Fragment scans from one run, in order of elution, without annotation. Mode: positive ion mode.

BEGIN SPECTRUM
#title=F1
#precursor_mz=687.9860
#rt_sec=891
      m/z       int
  59.0481        22
  73.0275        23
  80.0530        32
  81.0303        38
  89.0590        40
  99.0795       100
 115.0738        57
 117.0903        35
 124.0793        36
 157.1208        69
END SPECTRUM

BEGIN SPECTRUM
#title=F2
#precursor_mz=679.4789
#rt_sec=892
      m/z       int
  59.0487        14
  81.0303        61
  81.0687        13
  99.0795       100
 102.0668        15
 115.0744        26
 117.0902        17
 157.1212        71
 295.1859        11
 429.2818        12
END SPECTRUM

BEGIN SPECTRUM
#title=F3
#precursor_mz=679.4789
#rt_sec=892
      m/z       int
  59.0487        27
  73.0277        24
  81.0304        74
  89.0581        33
  99.0804       100
 115.0741        36
 117.0901        32
 157.1213        62
 371.2386        40
 429.2780        30
END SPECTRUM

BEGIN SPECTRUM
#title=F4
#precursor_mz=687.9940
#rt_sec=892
      m/z       int
 175.1313         2
 177.1185         2
 215.1613         1
 419.1029         1
 486.3129         1
 684.5165         2
 685.5133        10
 686.0121         8
 686.4743         2
 687.9896       100
END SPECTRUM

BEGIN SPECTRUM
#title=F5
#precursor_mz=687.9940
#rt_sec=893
      m/z       int
  73.0273        33
  80.0535        21
  81.0304        61
  89.0596        46
  99.0795       100
 102.0667        32
 115.0747        22
 117.0899        41
 133.0848        25
 157.1211        74
END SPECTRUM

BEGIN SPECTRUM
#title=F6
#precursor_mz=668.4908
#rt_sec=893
      m/z       int
  99.0791        26
 157.1208       100
 158.1240        13
 175.1319        16
 215.1626        53
 233.1726        18
 273.2048        34
 331.2468        12
 349.2577        11
 668.4858        44
END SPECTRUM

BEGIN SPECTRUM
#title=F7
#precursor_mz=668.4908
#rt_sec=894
      m/z       int
  59.0483        90
  73.0277       100
  80.0534        53
  87.0432        49
  89.0589        75
  99.0798        84
 102.0661        51
 114.0901        53
 115.0740        58
 117.0899        67
END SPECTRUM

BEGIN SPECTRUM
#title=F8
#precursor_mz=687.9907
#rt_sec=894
      m/z       int
 117.0920         1
 215.1610         1
 233.1746         1
 679.4769         1
 679.9762         1
 684.5234         1
 685.5140         9
 685.5837         1
 686.0123         7
 687.9891       100
END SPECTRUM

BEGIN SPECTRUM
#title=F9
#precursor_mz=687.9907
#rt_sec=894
      m/z       int
  80.0534        29
  81.0306        37
  89.0586        32
  99.0799       100
 102.0667        20
 115.0742        28
 117.0901        29
 124.0793        34
 157.1216        54
 669.4449        27
END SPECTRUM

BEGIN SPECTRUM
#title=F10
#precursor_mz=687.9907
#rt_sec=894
      m/z       int
  73.0281        77
  89.0586        77
  99.0799       100
 114.0918        53
 115.0739        58
 117.0891        54
 124.0795        66
 133.0849        71
 669.4421        78
 669.9452        89
END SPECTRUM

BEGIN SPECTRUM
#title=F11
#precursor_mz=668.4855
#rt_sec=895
      m/z       int
  99.0797        31
 157.1218       100
 158.1255        11
 175.1327        15
 215.1629        61
 233.1736        12
 273.2046        29
 291.2149        11
 331.2460        11
 668.4855        35
END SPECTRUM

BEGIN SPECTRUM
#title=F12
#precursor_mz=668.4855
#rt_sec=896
      m/z       int
  59.0482        35
  73.0274        15
  87.0435        28
  89.0583        25
  99.0790        75
 102.0665        15
 115.0740        34
 117.0895       100
 146.0930        14
 270.2404        14
END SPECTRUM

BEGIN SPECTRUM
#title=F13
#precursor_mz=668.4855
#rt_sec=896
      m/z       int
  58.0404        38
  59.0486       100
  73.0276        46
  80.0536        39
  87.0430        64
  89.0583        58
  99.0795        69
 102.0655        39
 117.0897        66
 270.2410        41
END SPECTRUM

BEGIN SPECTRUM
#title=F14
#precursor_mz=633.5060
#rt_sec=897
      m/z       int
 233.1723         2
 331.7318         1
 416.9800         1
 422.9491         1
 537.3093         1
 563.3716         1
 630.4360         5
 630.9457         4
 631.4869        12
 633.5038       100
END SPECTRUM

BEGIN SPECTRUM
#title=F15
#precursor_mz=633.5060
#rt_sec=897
      m/z       int
  71.0483        78
  71.0846        54
  85.1002        57
  89.0594        80
  95.0844        85
 102.0664        53
 124.0793        67
 355.2798       100
 356.2861        54
 633.5025        69
END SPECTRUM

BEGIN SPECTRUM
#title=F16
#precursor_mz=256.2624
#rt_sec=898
      m/z       int
 117.0888         5
 125.1283         6
 129.9859         7
 157.1208         5
 207.0842         6
 215.8874        11
 233.8946        11
 238.2198         8
 254.1333         6
 256.2616       100
END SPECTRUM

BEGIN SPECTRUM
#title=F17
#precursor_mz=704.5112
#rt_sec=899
      m/z       int
 175.1301         1
 233.1724         1
 291.2146         1
 563.4988         9
 563.5614         1
 564.4998         3
 669.9163         1
 701.4865         2
 702.5120         1
 704.5192       100
END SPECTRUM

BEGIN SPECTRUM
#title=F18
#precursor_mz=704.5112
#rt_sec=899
      m/z       int
  67.0533        40
  69.0690        61
  71.0846        61
  81.0692        69
  83.0844        52
  85.1003        48
  95.0846       100
 109.1001        56
 135.1156        33
 294.2773        43
END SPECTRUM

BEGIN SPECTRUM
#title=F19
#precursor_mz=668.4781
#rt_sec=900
      m/z       int
  99.0790        34
 115.0739        10
 117.0900        13
 157.1212       100
 175.1318        10
 215.1624        58
 233.1730        15
 273.2029        29
 331.2464        12
 668.4843        43
END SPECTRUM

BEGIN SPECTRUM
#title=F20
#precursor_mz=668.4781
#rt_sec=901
      m/z       int
  59.0484        39
  80.0545        24
  87.0429        25
  89.0586        45
  99.0793        73
 102.0663        24
 115.0748        41
 117.0904       100
 124.0792        23
 157.1228        28
END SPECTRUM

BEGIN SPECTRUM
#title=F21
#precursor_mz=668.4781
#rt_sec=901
      m/z       int
  58.0398        58
  59.0482        84
  73.0277        94
  81.0683        38
  87.0423        39
  89.0590       100
  99.0794        89
 114.0896        57
 115.0743        78
 117.0908        36
END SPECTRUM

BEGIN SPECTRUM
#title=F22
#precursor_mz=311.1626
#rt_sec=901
      m/z       int
 107.9673         4
 135.0576         2
 216.9355         2
 226.9489         2
 227.0555         3
 309.1279         9
 309.1631         3
 309.2026        12
 309.2394         4
 311.1616       100
END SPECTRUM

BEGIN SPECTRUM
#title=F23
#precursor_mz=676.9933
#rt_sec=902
      m/z       int
  99.0794        21
 157.1208        60
 215.1630        44
 273.2040        29
 293.1997        23
 322.2207        25
 351.2415        16
 668.4836        17
 668.9865        16
 676.9978       100
END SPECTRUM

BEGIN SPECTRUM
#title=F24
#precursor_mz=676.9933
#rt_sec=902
      m/z       int
  59.0487        17
  81.0303        54
  89.0591        19
  99.0796       100
 101.0942        16
 102.0658        14
 115.0741        38
 117.0893        35
 157.1209        75
 371.2379        16
END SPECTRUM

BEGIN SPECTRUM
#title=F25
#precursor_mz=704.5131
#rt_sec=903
      m/z       int
  81.0688        26
  83.0845        24
  85.1003        25
  95.0846        45
  97.0997        20
 109.1007        18
 135.1161        14
 239.2360        20
 563.5002       100
 564.5037        39
END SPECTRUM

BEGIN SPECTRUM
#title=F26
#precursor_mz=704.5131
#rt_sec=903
      m/z       int
  67.0531        37
  69.0685        34
  71.0846        35
  81.0687        74
  83.0850        48
  85.0999        61
  95.0845       100
  97.1005        48
 109.1006        44
 294.2776        49
END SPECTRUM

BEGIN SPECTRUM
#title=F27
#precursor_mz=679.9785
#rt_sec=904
      m/z       int
  99.0798         8
 157.1210        28
 215.1619        13
 264.1793        10
 293.2004         8
 322.2211         9
 676.9996        20
 677.4996        19
 678.0001         9
 679.9785       100
END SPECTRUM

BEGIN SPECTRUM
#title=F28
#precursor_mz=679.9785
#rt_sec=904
      m/z       int
  59.0484        13
  81.0302        64
  89.0588        21
  99.0794        96
 101.0956        19
 115.0743        37
 117.0900        34
 157.1207       100
 371.2379        18
 429.2794        21
END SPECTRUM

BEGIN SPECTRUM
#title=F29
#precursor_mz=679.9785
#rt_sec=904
      m/z       int
  59.0488        20
  73.0275        23
  81.0301        44
  89.0588        19
  99.0789       100
 114.0902        19
 115.0746        36
 157.1205        31
 295.1867        16
 353.2251        18
END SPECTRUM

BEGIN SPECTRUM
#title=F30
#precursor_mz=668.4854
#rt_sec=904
      m/z       int
  99.0797        20
 117.0903        13
 157.1213       100
 175.1316        17
 215.1637        54
 233.1726        17
 273.2036        30
 291.2153        13
 331.2452        17
 668.4868        38
END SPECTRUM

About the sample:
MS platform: impact
Run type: blank
Method: RP UPLC C18, Bruker impact II qTOF
Study: qTOF data for P. camemberti grown with E. coli or P. psychrophila
Keywords: cheese, fungi
